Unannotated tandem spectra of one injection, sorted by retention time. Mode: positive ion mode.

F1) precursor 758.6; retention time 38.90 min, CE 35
High (50-100%) | 496.4,502.7,503.6,616.6,617.6,618.6
Mid (15-50%) | 369.3,478.6,479.6,497.5,501.6,575.5,576.6,581.6,661.7,662.8,742.4,750.7

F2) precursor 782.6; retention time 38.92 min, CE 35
High (50-100%) | 722.5
Mid (15-50%) | 723.5
Low (0-15%) | 502.5,520.7,598.5,599.5,641.6,721.8,738.7,763.8,764.7

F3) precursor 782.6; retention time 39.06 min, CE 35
High (50-100%) | 722.4
Mid (15-50%) | 598.4,721.6,723.5
Low (0-15%) | 502.4,520.4,565.4,599.4,641.4,684.6,763.8

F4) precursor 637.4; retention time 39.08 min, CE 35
High (50-100%) | 619.4
Low (0-15%) | 495.4

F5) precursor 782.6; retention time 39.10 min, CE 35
High (50-100%) | 724.5
Mid (15-50%) | 502.4,503.2,520.4,600.4,603.4,604.5,621.5,642.6,677.4,723.4,765.4
Low (0-15%) | 448.8,497.7,640.8,683.7,761.5,762.3

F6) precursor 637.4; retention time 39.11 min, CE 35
High (50-100%) | 619.4
Low (0-15%) | 495.5

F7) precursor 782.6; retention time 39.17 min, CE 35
High (50-100%) | 722.5,723.4
Mid (15-50%) | 598.5,603.3,721.7
Low (0-15%) | 502.5,520.4,597.8,599.6,641.6,684.1,763.4,764.4

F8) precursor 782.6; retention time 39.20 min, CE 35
High (50-100%) | 722.4,723.5
Mid (15-50%) | 603.3
Low (0-15%) | 502.5,520.4,597.6,598.5,599.5,641.5,721.7,763.3

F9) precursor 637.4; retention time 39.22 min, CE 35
High (50-100%) | 619.5
Mid (15-50%) | 495.5,618.8

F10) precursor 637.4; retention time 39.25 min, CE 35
High (50-100%) | 619.4
Low (0-15%) | 495.4

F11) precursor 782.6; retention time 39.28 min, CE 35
High (50-100%) | 722.4,723.4
Mid (15-50%) | 502.4,721.6
Low (0-15%) | 520.4,577.1,597.5,598.5,599.6,603.2,641.1,683.4,684.6,738.5,763.4,764.4

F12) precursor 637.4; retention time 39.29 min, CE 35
High (50-100%) | 619.4
Low (0-15%) | 495.4

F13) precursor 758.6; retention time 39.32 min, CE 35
High (50-100%) | 496.3,497.5,618.7,741.5
Mid (15-50%) | 478.5,502.9,503.5,504.4,575.3,616.5,617.5,619.8,662.7,717.4,722.5,728.2,742.5,745.7

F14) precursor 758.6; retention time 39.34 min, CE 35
High (50-100%) | 496.4,502.7,617.6
Mid (15-50%) | 478.5,503.5,575.5,616.6,740.2
Low (0-15%) | 342.2,437.3,455.3,497.6,587.6,615.5,618.7,647.0,715.8,723.1

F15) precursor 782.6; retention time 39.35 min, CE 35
High (50-100%) | 722.4
Mid (15-50%) | 502.5,723.5
Low (0-15%) | 520.3,597.7,598.5,599.5,641.4,721.2,763.8

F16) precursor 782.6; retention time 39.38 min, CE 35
High (50-100%) | 722.3
Mid (15-50%) | 723.4
Low (0-15%) | 502.4,520.4,598.5,599.5,641.6,763.4,764.5

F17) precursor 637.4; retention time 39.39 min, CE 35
High (50-100%) | 619.3
Low (0-15%) | 495.5

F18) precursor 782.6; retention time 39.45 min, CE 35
High (50-100%) | 722.5
Mid (15-50%) | 723.4
Low (0-15%) | 502.4,520.3,576.6,598.4,599.7,641.5,684.8,721.7,764.4

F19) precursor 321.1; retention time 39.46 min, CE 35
High (50-100%) | 293.1
Mid (15-50%) | 263.2

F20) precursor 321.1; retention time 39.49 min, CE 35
High (50-100%) | 293.2
Mid (15-50%) | 263.2
Low (0-15%) | 169.1,292.3

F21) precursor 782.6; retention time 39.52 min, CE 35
High (50-100%) | 722.4,723.5
Mid (15-50%) | 502.5,598.6,599.6
Low (0-15%) | 504.5,520.6,573.5,597.7,641.5,664.4,684.7,721.2,738.4,741.0,763.6,764.4,765.4

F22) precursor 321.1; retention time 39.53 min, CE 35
High (50-100%) | 293.2
Mid (15-50%) | 263.2

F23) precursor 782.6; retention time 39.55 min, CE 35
High (50-100%) | 722.4,723.4
Mid (15-50%) | 520.5,598.4,721.7
Low (0-15%) | 502.5,599.5,641.5,684.6,739.2,764.5

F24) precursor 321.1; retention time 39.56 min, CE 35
High (50-100%) | 293.2
Mid (15-50%) | 263.2

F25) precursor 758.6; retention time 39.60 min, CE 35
High (50-100%) | 496.4,616.6,618.6,722.3,740.7,741.6
Mid (15-50%) | 469.5,478.4,497.5,502.7,503.4,521.3,617.5,619.7,715.1,723.5,726.6,742.5

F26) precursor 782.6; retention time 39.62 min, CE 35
High (50-100%) | 722.5,723.4
Mid (15-50%) | 502.5,721.8
Low (0-15%) | 520.4,598.5,599.6,641.4,750.6

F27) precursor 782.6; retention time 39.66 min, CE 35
High (50-100%) | 722.4
Mid (15-50%) | 723.4
Low (0-15%) | 502.5,520.5,597.5,598.5,599.6,641.5,683.4,721.6

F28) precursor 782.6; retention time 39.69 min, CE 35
High (50-100%) | 722.5,723.3
Mid (15-50%) | 598.1,721.9
Low (0-15%) | 502.5,515.9,520.4,598.8,599.6,641.5,763.5,764.6

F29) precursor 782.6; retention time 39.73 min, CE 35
High (50-100%) | 722.5,723.6
Mid (15-50%) | 598.6,721.8
Low (0-15%) | 390.3,502.3,515.5,516.5,520.3,597.5,599.6,641.1,683.5,684.5,736.5,764.4

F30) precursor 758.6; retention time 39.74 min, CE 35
High (50-100%) | 497.1,502.9,617.6,618.7,714.5
Mid (15-50%) | 455.4,478.6,479.8,480.6,497.8,503.6,575.4,619.7,678.1,729.9,741.2,742.4,743.6

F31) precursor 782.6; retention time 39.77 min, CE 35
High (50-100%) | 502.5,503.6,723.9,724.6
Mid (15-50%) | 317.2,507.4,520.4,521.4,600.2,641.5,642.7,723.1,765.3
Low (0-15%) | 332.1,411.4,721.6,755.4,763.6

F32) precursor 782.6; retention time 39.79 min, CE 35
High (50-100%) | 722.5,723.5
Mid (15-50%) | 520.3,598.6,721.9
Low (0-15%) | 385.3,502.4,515.5,516.3,517.2,599.6,601.2,641.5,683.5,684.7,697.5,763.8,764.4

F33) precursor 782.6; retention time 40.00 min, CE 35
High (50-100%) | 722.4,723.5
Mid (15-50%) | 502.4,598.5,641.3
Low (0-15%) | 385.5,520.5,568.8,597.2,599.6,612.4,636.9,641.9,653.6,684.6,764.3

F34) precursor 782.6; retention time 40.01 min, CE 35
High (50-100%) | 723.2,724.3
Mid (15-50%) | 503.4,520.4,600.7,642.4,739.5,765.4
Low (0-15%) | 385.6,386.7,488.4,502.4,578.3,599.3,685.6,737.5,738.3,764.3

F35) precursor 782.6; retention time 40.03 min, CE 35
High (50-100%) | 722.6,723.4
Mid (15-50%) | 598.5,599.6,721.9
Low (0-15%) | 502.6,520.4,641.7,764.5

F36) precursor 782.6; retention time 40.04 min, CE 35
High (50-100%) | 724.5
Mid (15-50%) | 521.4,600.7,642.5,723.2,765.1
Low (0-15%) | 373.3,502.6,503.4,520.5,537.3,643.6,651.2,685.5,698.4,739.1,740.3,765.9

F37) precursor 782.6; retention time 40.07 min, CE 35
High (50-100%) | 722.5
Mid (15-50%) | 723.5
Low (0-15%) | 502.4,520.6,597.9,598.6,599.4,641.6,721.4

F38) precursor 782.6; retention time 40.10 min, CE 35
High (50-100%) | 722.4,723.4
Mid (15-50%) | 502.3
Low (0-15%) | 520.4,598.6,599.7,641.6,721.4,764.5

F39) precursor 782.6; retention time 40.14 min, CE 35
High (50-100%) | 722.5
Mid (15-50%) | 502.5,721.8,723.4
Low (0-15%) | 520.4,576.6,598.5,599.5,641.4,684.6

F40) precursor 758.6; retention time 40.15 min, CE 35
High (50-100%) | 496.3,497.5,503.1,618.3
Mid (15-50%) | 298.5,313.3,504.3,522.4,617.6,619.7,629.7,699.6,714.8,741.3
Low (0-15%) | 479.5,521.7,596.6,702.6

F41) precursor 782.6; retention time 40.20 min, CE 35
High (50-100%) | 722.5,723.5
Mid (15-50%) | 502.5,598.6,721.7
Low (0-15%) | 385.4,520.3,599.7,641.6,764.4

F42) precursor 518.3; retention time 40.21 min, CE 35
High (50-100%) | 184.1,500.4

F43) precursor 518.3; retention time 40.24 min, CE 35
High (50-100%) | 184.1,500.4

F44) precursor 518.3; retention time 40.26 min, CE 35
High (50-100%) | 184.1,500.4

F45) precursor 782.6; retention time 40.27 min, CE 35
High (50-100%) | 722.5,723.4
Mid (15-50%) | 502.5,520.5
Low (0-15%) | 577.6,597.7,598.6,599.6,641.5,721.6,763.3,764.4

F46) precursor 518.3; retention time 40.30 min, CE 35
High (50-100%) | 184.1,500.4

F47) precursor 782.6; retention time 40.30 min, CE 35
High (50-100%) | 722.4,723.5
Low (0-15%) | 397.2,502.5,520.5,597.4,598.5,599.5,641.3,764.3

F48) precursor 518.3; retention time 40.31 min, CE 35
High (50-100%) | 184.1,500.4
Low (0-15%) | 501.4

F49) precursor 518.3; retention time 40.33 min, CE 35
High (50-100%) | 184.1,500.4

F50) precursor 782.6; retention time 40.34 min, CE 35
High (50-100%) | 722.4
Mid (15-50%) | 502.5,723.5
Low (0-15%) | 520.5,598.7,599.6,641.2,684.9,721.2,739.2,764.6

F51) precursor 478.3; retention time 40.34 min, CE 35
High (50-100%) | 337.4
Low (0-15%) | 460.3

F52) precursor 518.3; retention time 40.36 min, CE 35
High (50-100%) | 184.1,500.4

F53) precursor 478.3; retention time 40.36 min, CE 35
High (50-100%) | 337.4
Low (0-15%) | 460.2

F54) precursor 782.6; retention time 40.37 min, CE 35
High (50-100%) | 722.5,723.5
Mid (15-50%) | 502.5
Low (0-15%) | 520.5,542.7,576.5,577.5,598.6,599.6,641.4,643.3,684.7,721.8,763.9,764.7

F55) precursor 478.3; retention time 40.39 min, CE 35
High (50-100%) | 337.3
Low (0-15%) | 460.4

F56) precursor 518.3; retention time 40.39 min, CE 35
High (50-100%) | 184.1,500.4

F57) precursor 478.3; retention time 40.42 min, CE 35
High (50-100%) | 337.4
Low (0-15%) | 460.3

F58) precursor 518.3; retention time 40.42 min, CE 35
High (50-100%) | 184.1,500.4

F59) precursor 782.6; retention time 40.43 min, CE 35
High (50-100%) | 722.4,723.5
Low (0-15%) | 502.5,520.4,597.9,598.5,599.6,641.1,641.7,764.4

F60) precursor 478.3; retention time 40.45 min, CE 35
High (50-100%) | 337.3
Low (0-15%) | 460.2

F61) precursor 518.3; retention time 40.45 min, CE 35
High (50-100%) | 184.1,500.4

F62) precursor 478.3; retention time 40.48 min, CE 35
High (50-100%) | 337.3
Low (0-15%) | 460.2

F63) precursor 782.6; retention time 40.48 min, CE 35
High (50-100%) | 722.4
Mid (15-50%) | 598.6,723.4
Low (0-15%) | 502.5,520.6,599.5,641.5,720.6,731.7,761.0,763.5

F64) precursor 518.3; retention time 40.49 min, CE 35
High (50-100%) | 184.1,500.4

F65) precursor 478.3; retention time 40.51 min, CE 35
High (50-100%) | 337.3
Low (0-15%) | 460.3

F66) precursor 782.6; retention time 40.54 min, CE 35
High (50-100%) | 722.5,723.5
Mid (15-50%) | 599.6,721.7
Low (0-15%) | 502.6,520.3,598.6,626.5,631.5,641.2,684.7,763.9

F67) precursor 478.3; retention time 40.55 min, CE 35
High (50-100%) | 337.3
Low (0-15%) | 350.4,419.3,460.1

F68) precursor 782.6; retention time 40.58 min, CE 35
High (50-100%) | 722.4,723.5
Mid (15-50%) | 502.5
Low (0-15%) | 520.5,598.6,599.6,641.5,721.6,764.6

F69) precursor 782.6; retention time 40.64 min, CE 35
High (50-100%) | 722.4
Mid (15-50%) | 598.6,723.4
Low (0-15%) | 502.5,520.5,599.6,640.9,642.0,683.5,684.8,764.4

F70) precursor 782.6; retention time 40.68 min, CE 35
High (50-100%) | 722.4,723.4
Low (0-15%) | 502.5,520.5,598.5,599.7,641.6,684.0,684.7,721.7,763.2,764.1,764.7

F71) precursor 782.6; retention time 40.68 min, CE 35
High (50-100%) | 723.5,724.4
Mid (15-50%) | 502.5,503.5,521.5,599.2,600.4,641.3,765.5
Low (0-15%) | 385.3,386.3,411.8,621.4,629.0,642.5,685.7,722.6,740.7

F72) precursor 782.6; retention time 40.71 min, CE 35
High (50-100%) | 722.4,723.5
Mid (15-50%) | 502.4,721.7
Low (0-15%) | 520.2,598.0,598.7,599.6,616.0,640.7,641.6,683.4,684.5,763.5

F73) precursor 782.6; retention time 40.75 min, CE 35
High (50-100%) | 722.4,723.5
Low (0-15%) | 502.6,520.4,576.5,597.6,598.6,599.6,640.9,641.6,683.7,694.7,764.1

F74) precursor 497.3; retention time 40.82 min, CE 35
High (50-100%) | 335.3
Mid (15-50%) | 261.4,351.4,369.4,443.4,461.4,479.3
Low (0-15%) | 173.2,243.4,303.4,315.4,317.3,327.4,333.5,377.3,387.4,405.4,425.4

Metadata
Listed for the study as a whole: Medicago truncatula, blank sample
Acquired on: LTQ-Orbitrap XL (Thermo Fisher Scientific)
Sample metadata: organism: Medicago truncatula; treatment: 18O-labeled; tissue: shoot
Data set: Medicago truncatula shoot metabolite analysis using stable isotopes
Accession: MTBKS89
